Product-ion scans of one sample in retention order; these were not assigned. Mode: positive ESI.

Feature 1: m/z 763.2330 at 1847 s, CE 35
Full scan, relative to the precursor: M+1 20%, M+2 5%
350.3295=8;351.1365=100

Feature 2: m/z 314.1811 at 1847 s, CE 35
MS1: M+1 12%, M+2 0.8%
135.0727=25;135.9289=33;232.0708=3;256.9840=10;267.9901=6;268.9701=13;272.9696=3;285.2042=11;297.3089=100;306.9040=7

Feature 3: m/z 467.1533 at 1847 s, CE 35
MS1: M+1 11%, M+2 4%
290.9566=72;335.3376=100;338.8832=27;351.2106=19;363.2786=29;393.2155=17;407.2946=33;412.3971=31;440.3285=38;449.3498=80

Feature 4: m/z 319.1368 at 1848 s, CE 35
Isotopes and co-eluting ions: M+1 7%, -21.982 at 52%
156.9279=100;185.0339=5;217.1090=3;229.1210=4;300.1830=17;301.1487=11

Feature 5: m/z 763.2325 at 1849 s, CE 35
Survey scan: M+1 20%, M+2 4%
350.2391=8;351.1794=100

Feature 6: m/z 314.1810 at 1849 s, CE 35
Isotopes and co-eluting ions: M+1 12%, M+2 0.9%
135.0580=28;136.0648=30;236.2368=3;256.0724=2;287.3498=9;297.2783=100;305.9132=5

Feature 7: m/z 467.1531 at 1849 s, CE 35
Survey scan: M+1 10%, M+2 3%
335.2051=70;350.9875=37;363.1389=31;363.9976=46;378.9464=31;391.1748=50;403.0212=38;412.7466=42;429.9649=36;449.2908=100

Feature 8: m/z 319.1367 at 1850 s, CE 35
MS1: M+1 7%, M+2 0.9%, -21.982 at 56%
157.0587=100;185.0251=7;229.2149=2;258.0586=2;300.2211=21;301.2231=14;309.3318=2

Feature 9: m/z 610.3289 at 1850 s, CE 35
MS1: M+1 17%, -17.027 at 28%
414.0162=17;430.1863=19;433.8828=31;452.0783=16;478.2664=100;553.5894=15;563.5876=16;564.3287=34;573.9688=14;592.2693=69

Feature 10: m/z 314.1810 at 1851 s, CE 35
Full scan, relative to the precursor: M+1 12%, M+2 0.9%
134.9981=100;295.7224=5;296.6670=30

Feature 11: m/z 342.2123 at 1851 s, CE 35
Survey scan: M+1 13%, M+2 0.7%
117.0393=2;135.0218=100;314.3835=3

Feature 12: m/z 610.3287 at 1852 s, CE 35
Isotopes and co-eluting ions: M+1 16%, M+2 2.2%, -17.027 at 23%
279.0268=15;358.3204=27;360.3190=26;433.9495=18;463.0708=22;478.4304=100;562.2712=14;563.6780=59;575.3831=30;592.5103=24

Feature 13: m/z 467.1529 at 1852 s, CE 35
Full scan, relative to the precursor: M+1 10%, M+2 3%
291.1727=79;297.3172=20;305.0456=38;335.1537=96;353.2291=20;377.1097=20;378.8470=44;381.1141=28;422.8337=21;449.3691=100

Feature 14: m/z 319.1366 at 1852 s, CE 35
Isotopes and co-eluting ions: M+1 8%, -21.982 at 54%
156.9852=100;185.0923=7;273.0734=2;300.2307=12;301.1747=15

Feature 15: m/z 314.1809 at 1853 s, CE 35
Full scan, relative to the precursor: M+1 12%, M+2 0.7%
134.9956=100;295.8101=5;296.6920=28

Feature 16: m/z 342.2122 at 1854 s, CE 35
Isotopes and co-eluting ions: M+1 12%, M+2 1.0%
117.0435=2;134.9708=100;324.3940=3

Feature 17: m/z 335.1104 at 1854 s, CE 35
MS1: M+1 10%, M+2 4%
171.9929=4;173.0346=3;245.1467=3;289.1976=6;299.2361=7;300.2182=2;317.1012=100

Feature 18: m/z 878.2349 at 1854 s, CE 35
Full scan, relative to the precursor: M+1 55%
392.0654=18;452.0875=33;466.0894=20;525.5672=18;526.1729=100;553.9378=15;628.0045=17;701.2425=15;702.0491=32;730.0834=32

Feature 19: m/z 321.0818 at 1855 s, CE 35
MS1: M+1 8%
133.0004=8;144.9562=17;157.0616=21;158.0332=17;162.9445=26;177.0584=100;219.1300=75;277.2015=5;290.9140=7;303.0265=70

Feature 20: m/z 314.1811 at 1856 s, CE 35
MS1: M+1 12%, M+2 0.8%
134.9539=100;295.8091=5;296.7665=32

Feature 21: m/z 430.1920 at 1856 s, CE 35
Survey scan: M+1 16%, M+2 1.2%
162.9673=6;236.9182=5;302.9806=5;320.8405=67;338.8672=100;412.7247=10

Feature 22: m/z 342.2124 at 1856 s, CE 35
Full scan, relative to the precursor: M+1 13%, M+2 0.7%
134.9735=100

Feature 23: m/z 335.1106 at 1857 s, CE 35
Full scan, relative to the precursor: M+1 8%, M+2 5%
172.0496=3;246.2498=2;273.1319=5;289.1016=7;291.0850=3;299.1564=6;316.0214=4;317.1367=100;318.0886=4

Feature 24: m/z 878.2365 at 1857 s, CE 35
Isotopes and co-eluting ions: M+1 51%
392.0414=10;452.1722=23;525.9946=100;554.0647=9;568.1378=9;628.1627=21;642.0687=15;701.8359=33;703.2096=15;729.9138=22

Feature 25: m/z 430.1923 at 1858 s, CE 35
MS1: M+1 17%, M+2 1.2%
144.9416=2;162.9048=6;236.8628=5;302.8416=5;320.1542=8;320.9096=57;338.8590=100;412.2562=2;412.8592=7

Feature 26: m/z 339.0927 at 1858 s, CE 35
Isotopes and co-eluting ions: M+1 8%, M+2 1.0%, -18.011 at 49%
126.8539=4;144.9335=7;158.9444=9;162.9674=24;176.9462=6;204.9052=4;275.2231=3;302.9142=16;320.3559=30;321.0685=100

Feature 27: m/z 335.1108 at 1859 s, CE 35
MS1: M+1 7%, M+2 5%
172.9466=4;273.1754=4;289.1835=10;299.2041=6;317.1549=100;318.2007=3

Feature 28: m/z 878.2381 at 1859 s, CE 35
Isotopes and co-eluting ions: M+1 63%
392.1379=18;452.1124=45;466.1509=20;525.4749=15;526.1211=100;567.8784=15;628.0358=20;701.2408=17;702.0576=42;730.0254=32

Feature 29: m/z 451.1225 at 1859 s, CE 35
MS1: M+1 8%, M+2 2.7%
156.9796=3;275.0315=22;317.1788=9;319.2415=100;320.2852=3;361.3583=5;433.4469=3

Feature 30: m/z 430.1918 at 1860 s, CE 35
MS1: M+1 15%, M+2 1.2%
162.9453=9;236.9627=5;302.9792=5;321.0163=61;338.4110=23;339.0237=100;356.2087=2

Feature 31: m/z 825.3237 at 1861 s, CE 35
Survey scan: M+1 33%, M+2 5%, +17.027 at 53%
396.9362=13;490.4993=14;561.3189=13;692.3159=100;693.4329=68;734.1978=10;771.7521=15;780.6143=14;788.2529=13;807.9838=14

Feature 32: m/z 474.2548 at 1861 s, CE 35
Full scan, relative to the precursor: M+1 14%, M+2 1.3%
135.0394=100;259.0669=6;267.0128=17;295.2275=6;296.3317=12;297.0212=13;312.3083=5;342.3164=15;446.9296=6;456.2896=14

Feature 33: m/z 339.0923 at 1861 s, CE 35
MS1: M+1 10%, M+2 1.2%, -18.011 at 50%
144.9055=4;158.9612=5;162.8823=28;177.0959=7;297.9817=3;302.1980=4;303.1927=10;320.3343=34;321.0482=100;322.1639=4

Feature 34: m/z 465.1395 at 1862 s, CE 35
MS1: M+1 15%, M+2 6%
246.9243=71;303.2075=55;325.0558=44;336.2290=43;375.2498=35;377.2544=68;378.3315=100;402.9435=47;417.3964=70;429.2656=48

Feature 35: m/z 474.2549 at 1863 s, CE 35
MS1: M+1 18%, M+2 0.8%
135.0609=100;178.1054=7;266.9548=23;295.1625=11;296.6853=33;312.1939=8;342.2029=12;410.2808=4;430.2034=5;456.5151=9

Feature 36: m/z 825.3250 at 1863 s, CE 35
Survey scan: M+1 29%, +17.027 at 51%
562.9056=84;692.3959=68;793.7803=100

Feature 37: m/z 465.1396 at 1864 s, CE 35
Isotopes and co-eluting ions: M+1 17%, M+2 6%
310.6611=44;337.1053=31;342.2758=34;344.2930=36;402.4570=44;420.3839=100;427.1042=33;447.1286=36;448.0627=29;454.0440=63

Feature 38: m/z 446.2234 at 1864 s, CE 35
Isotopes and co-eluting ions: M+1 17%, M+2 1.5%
135.0396=100;135.9896=41;285.0984=43;296.6921=41;297.8149=42;300.2653=10;318.2884=10;403.1692=11;411.1951=12;429.1276=45

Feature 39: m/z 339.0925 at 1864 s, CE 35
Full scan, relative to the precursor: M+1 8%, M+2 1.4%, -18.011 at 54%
144.8975=8;159.0407=6;162.8916=22;176.9611=14;245.0457=4;286.8410=4;292.8841=6;303.3043=9;321.1176=100;322.7211=10

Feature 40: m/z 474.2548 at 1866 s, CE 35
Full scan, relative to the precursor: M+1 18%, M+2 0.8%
135.0234=100;248.1258=3;258.8536=4;266.9101=8;295.1309=6;296.7555=22;324.3767=8;342.2598=10;430.3287=7;456.1989=3

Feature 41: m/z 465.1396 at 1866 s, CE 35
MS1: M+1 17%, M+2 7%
216.1894=25;303.0323=62;308.2560=23;333.1079=28;344.3024=26;350.2833=25;400.9997=24;405.1125=30;447.4273=100;456.4023=26

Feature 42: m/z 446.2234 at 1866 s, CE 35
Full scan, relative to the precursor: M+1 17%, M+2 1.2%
135.0387=100;135.9526=22;267.9272=12;285.0997=44;296.2670=31;296.9136=13;297.7051=51;318.2003=33;429.1034=22;430.0348=17

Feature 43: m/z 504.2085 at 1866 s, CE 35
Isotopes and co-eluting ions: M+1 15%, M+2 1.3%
151.9709=7;170.0730=13;450.3159=4;468.3599=15;486.3488=100

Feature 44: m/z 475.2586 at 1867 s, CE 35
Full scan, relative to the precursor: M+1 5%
135.0335=100;136.0573=36;266.8485=17;270.9150=12;296.8174=19;328.1825=23;429.0886=24;431.5154=17;447.2603=14;457.2957=44

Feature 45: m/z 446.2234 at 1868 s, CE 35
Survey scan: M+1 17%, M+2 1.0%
133.0718=2;135.0161=100;239.1234=4;267.0003=12;284.1133=3;296.0169=11;296.7607=50;423.9535=3;428.6683=15;437.7766=4

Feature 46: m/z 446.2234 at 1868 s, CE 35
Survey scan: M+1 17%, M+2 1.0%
135.0881=100;136.0581=52;268.0206=16;284.9700=48;295.9873=22;318.0289=61;345.1760=14;387.1242=19;411.3937=21;429.2791=57

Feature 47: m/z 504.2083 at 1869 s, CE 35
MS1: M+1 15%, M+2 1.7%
152.0358=6;170.0908=15;450.2678=4;468.3045=16;486.2605=100

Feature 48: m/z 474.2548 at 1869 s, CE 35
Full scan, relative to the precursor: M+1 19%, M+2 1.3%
135.0510=65;135.9763=22;260.2610=25;324.3781=24;328.2744=69;346.1818=45;400.1345=22;431.2646=61;439.2886=24;457.2131=100

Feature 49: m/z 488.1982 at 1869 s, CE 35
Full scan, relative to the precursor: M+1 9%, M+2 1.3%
230.9054=9;248.9355=5;303.2175=60;339.2210=4;359.0426=6;375.1815=4;392.9551=42;410.8159=100;470.3325=12;471.4218=3

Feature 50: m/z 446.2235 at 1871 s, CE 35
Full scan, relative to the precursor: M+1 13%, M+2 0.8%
135.0312=100;239.1345=13;267.2531=6;295.9732=10;296.7115=68;299.3091=4;383.3230=5;386.9921=6;402.3355=5;428.2433=26

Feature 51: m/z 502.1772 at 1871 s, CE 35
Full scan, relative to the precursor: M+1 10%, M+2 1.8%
230.8746=25;249.0061=19;260.8904=8;291.0776=18;302.9960=14;320.9607=10;388.9352=30;406.2569=11;407.0400=71;424.8696=100

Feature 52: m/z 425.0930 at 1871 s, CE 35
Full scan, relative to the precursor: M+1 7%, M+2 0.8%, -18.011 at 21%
215.1233=10;230.8358=10;244.9192=12;262.1109=100;263.1264=15;379.0028=12;389.0667=23;406.3282=34;407.0721=82;408.1703=15

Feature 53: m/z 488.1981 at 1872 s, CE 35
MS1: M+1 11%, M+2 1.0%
231.0378=5;249.1137=8;303.2189=64;356.4372=7;374.9210=15;383.9116=6;392.8940=41;410.9439=100;469.4277=6;470.4945=10

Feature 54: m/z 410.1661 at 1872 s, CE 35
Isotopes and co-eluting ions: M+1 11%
122.9082=43;167.0911=11;185.0583=18;212.9766=100;248.1846=11;295.0236=11;364.3546=9;375.1031=48;392.3052=34;400.9414=11

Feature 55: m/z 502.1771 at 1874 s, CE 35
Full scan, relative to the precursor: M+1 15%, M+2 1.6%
230.9365=21;248.8687=21;290.9792=22;302.9211=12;320.9385=9;370.2329=6;389.0333=31;406.9124=74;424.3356=16;424.9809=100

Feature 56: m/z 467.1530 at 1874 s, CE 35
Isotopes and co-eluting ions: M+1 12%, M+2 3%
207.9468=13;303.9794=18;305.3065=21;351.3773=12;360.1512=14;363.2864=100;384.7788=16;436.8288=17;446.3448=11;449.2969=48

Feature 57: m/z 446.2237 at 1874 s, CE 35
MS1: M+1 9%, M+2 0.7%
135.0938=100;296.7779=50;298.8800=6;307.3374=5;314.1936=22;326.9716=8;389.2102=5;392.2996=5;416.0653=15;428.1848=19

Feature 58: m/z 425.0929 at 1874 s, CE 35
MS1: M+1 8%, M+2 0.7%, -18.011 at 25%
262.1823=58;263.0228=23;303.0178=13;378.8385=18;381.2952=28;388.3399=12;389.0351=22;406.4576=48;407.2389=100;408.4690=10

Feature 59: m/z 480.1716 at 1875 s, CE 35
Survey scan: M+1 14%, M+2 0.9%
342.3053=11;351.3211=10;360.0263=23;416.1664=10;434.1198=18;436.0887=9;443.3550=9;444.9257=10;462.4003=100;474.2048=14

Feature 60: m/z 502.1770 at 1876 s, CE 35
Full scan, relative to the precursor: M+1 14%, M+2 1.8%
230.9972=20;248.9311=19;260.8816=4;290.9262=21;303.0650=5;320.9484=5;389.0681=24;406.9633=71;424.9305=100;484.3302=5

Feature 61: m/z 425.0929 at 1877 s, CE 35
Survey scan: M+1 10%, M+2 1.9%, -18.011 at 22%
162.8587=6;248.9775=5;262.2559=45;361.3275=6;376.1836=7;381.1544=7;402.0186=4;406.1307=22;407.0689=100;416.7007=7

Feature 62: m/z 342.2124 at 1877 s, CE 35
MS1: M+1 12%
116.9996=7;135.0107=100;162.9306=5;180.1220=5;296.1252=4;307.0896=9;314.3253=31;323.3236=5;324.3373=33;325.0652=4

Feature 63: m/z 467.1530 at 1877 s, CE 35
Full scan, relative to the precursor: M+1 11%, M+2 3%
231.2301=27;304.1819=51;305.2005=50;333.2456=22;335.1582=81;363.3127=100;381.3221=50;393.1631=21;431.0419=24;449.3612=86

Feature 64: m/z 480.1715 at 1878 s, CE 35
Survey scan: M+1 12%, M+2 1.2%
318.1760=48;334.2271=9;347.1965=8;348.3124=12;350.9934=13;360.0063=15;426.6571=14;461.2818=15;462.3546=100;470.9647=9

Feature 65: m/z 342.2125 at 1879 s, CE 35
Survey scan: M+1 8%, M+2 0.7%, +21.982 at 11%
116.9598=6;134.9606=100;162.9567=7;180.0734=5;245.1796=4;297.1180=3;307.1402=3;323.1565=3;333.1849=4

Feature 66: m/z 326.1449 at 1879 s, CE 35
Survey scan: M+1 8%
211.0626=3;213.1569=2;231.0329=3;248.9011=100;266.1066=2;268.2238=9;269.1683=37;270.1633=3;308.1473=7;308.8882=56

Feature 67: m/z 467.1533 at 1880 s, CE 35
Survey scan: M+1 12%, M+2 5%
304.3433=73;305.1653=58;317.2039=28;325.1801=24;335.2139=29;361.4247=35;363.3094=89;423.2191=54;448.4436=87;449.3688=100

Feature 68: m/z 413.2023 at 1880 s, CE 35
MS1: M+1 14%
245.1622=17;281.1085=100;298.2635=20;339.9802=16;367.0646=36;368.2505=22;383.3899=21;394.4498=20;395.3211=88;404.1931=75

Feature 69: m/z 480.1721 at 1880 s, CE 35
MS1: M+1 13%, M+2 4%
229.1066=19;333.1422=23;351.1135=16;375.1169=12;414.0039=25;416.1692=36;426.4102=14;434.3264=13;444.4586=40;462.2856=100

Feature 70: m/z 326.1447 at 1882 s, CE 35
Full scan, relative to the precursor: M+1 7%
211.1609=2;231.0626=4;248.9023=100;268.1568=6;269.1978=26;270.2404=3;308.0383=2;308.8527=62

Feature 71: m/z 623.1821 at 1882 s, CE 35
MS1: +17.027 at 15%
366.1573=30;381.2692=23;407.0562=43;411.1404=100;428.8734=97;446.9683=38;504.9990=23;600.3962=37;604.3808=26;605.3123=57

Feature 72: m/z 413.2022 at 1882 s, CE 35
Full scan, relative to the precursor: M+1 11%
231.1735=6;265.2946=7;281.0931=100;295.1147=6;352.9264=7;366.9590=7;383.2180=6;391.6852=6;394.2266=16;395.3738=75

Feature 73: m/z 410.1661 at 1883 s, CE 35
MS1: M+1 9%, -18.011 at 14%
122.9275=38;185.1242=14;213.0278=100;230.9832=11;281.1236=10;363.9760=13;374.2104=14;375.1057=50;392.3831=32;400.9982=10

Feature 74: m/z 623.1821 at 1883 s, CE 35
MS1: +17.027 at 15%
211.1308=4;300.1011=71;462.1548=100;606.2021=6

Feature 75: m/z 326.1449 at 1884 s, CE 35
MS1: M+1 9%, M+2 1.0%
231.0758=4;248.8818=100;266.1324=3;268.2153=7;269.1733=25;270.2392=2;307.2778=2;308.2772=10;308.8958=55

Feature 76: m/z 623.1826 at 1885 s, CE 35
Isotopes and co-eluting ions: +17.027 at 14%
261.1062=25;406.9185=23;410.9503=36;428.9556=100;544.6480=20;547.8758=22;579.6660=18;583.6151=24;587.0800=22;605.4119=34

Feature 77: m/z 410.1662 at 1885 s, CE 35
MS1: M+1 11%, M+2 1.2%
122.9880=35;185.0716=11;202.9606=11;213.0318=100;230.9147=10;258.8783=13;295.0518=10;364.0720=19;375.1532=38;392.2749=27

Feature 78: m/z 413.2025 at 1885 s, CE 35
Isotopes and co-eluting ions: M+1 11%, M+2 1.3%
213.1224=6;251.2843=7;278.9490=6;281.1051=61;312.8487=7;341.3723=8;367.1578=22;377.2270=16;395.3961=100;404.1850=25

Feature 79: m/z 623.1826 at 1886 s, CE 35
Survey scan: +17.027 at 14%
211.1554=8;300.1058=70;408.0838=2;443.9547=3;462.1122=100;520.7485=2;587.3504=3;606.2086=5

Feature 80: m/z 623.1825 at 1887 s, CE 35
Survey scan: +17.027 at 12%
372.0673=21;375.2748=42;406.9453=32;411.1629=94;429.0443=88;447.2856=32;461.0659=21;533.1081=23;587.3100=67;605.1608=100

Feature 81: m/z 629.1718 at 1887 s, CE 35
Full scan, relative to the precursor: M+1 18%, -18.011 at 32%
390.2047=3;452.1965=3;466.3937=3;483.2058=15;491.3850=13;547.9869=4;593.2476=44;610.7032=11;611.3141=100;615.5430=5

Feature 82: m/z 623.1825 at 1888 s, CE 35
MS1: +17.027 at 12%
210.9864=6;213.1285=2;300.0934=92;429.9432=2;454.8232=2;462.2072=100;604.6071=3;606.3062=5

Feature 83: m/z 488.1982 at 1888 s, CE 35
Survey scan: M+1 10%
195.0597=6;303.1744=100;308.2493=11;326.2237=7;341.1622=7;373.0551=5;374.9528=5;392.9088=19;401.3149=13;410.9539=63

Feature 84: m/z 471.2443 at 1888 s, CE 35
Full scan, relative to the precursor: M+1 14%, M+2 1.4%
177.0775=36;304.8016=25;339.1746=100;411.3473=31;427.3417=45;435.0302=33;438.1378=23;444.4702=84;453.2603=72;454.0225=62

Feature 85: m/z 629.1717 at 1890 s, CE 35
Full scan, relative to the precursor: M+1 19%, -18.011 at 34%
280.1650=6;421.3035=3;467.0361=4;483.2291=12;491.2765=5;524.3384=3;563.8600=6;575.2681=12;593.3411=49;611.2834=100

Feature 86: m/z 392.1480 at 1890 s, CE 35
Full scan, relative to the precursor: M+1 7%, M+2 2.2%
149.0149=6;245.1084=100;263.0421=18;317.1865=6;374.2639=5

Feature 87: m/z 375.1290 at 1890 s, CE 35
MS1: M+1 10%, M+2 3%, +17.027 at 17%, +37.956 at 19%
204.1625=5;212.9084=64;289.1930=9;315.2410=9;329.2435=29;331.2456=88;338.7986=11;339.8076=10;357.0162=100;358.1172=6

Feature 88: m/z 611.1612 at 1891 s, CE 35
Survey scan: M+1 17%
473.1746=35;491.2430=12;497.3815=3;515.3201=4;527.2277=12;539.3165=10;545.2510=16;557.1594=8;575.2299=22;593.1993=100

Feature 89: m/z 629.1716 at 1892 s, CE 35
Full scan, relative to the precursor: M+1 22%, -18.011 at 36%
280.0710=4;473.1838=2;483.1864=20;491.2412=7;575.2033=6;584.6506=2;593.1986=49;611.2670=100;620.4289=3

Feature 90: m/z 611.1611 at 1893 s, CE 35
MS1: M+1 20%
473.2200=40;491.1660=12;497.2542=4;515.2928=7;527.2866=16;539.2391=6;545.1721=10;557.3177=8;575.2543=32;593.1820=100

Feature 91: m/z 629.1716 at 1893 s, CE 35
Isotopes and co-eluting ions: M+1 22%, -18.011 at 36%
280.2139=23;475.1546=5;483.1475=66;484.4342=14;526.0646=5;593.4325=12;594.1478=38;611.3486=19;612.2990=100;613.6987=5

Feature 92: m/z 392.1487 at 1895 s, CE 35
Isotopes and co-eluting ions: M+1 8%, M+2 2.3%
148.9619=4;245.1236=100;263.0318=17;317.1613=5;348.3422=2;373.4190=3;374.2927=4

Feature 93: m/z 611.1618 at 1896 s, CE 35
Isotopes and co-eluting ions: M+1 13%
473.2036=34;491.3629=14;497.2444=3;515.1077=4;527.2128=11;539.3389=5;545.0327=15;557.2219=8;575.3126=29;593.1635=100

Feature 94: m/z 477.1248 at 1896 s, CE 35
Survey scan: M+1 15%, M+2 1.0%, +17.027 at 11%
306.2994=77;315.2029=24;329.2487=36;361.3226=27;387.2641=23;419.2209=39;458.2270=55;459.2602=100;460.3304=59;461.0505=38

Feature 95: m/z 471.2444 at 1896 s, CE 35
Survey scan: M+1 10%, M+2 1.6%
141.1655=33;159.2074=37;309.1996=56;339.1038=50;351.0520=30;403.2703=31;423.4328=42;435.7493=58;452.8190=100;453.4548=26

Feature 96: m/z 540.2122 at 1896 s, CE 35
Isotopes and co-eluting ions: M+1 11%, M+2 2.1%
167.0112=4;239.0592=4;256.1007=62;274.1877=100;292.0805=23;377.4621=2;419.2542=3;454.0985=7;496.4899=3;522.2632=92

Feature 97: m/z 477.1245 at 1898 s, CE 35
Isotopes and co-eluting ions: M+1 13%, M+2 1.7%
229.1168=87;306.3088=73;325.3430=26;328.1546=37;329.3979=45;336.1353=33;419.3820=32;433.2993=27;458.2621=84;459.2077=100

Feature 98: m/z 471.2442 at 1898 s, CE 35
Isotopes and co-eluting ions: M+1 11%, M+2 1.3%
158.9906=34;297.2647=52;309.0824=77;316.8849=55;339.2642=49;385.4583=34;386.9807=32;427.2702=100;441.0341=38;453.3126=91

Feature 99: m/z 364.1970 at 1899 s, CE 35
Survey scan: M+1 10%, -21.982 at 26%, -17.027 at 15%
167.0443=82;185.1052=32;232.2225=20;290.0400=10;304.2970=21;334.3685=23;343.0079=14;346.2149=100;347.1300=25;355.2527=16

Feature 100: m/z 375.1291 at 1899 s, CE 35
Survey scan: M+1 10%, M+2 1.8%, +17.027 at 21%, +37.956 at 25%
213.1291=80;230.8714=11;306.1680=10;313.1571=100;315.2087=17;329.3645=16;331.2145=81;356.6562=46;357.2860=57;366.3727=24

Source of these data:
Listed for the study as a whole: Petroselinum crispum, blank sample
Instrument: LTQ-FT (Thermo Fisher Scientific)
This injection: treatment: cultivation shelf grown; tissue: shoot; cultivar: Paramount; organism: Petroselinum crispum
Data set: LC-MS analysis of parsley
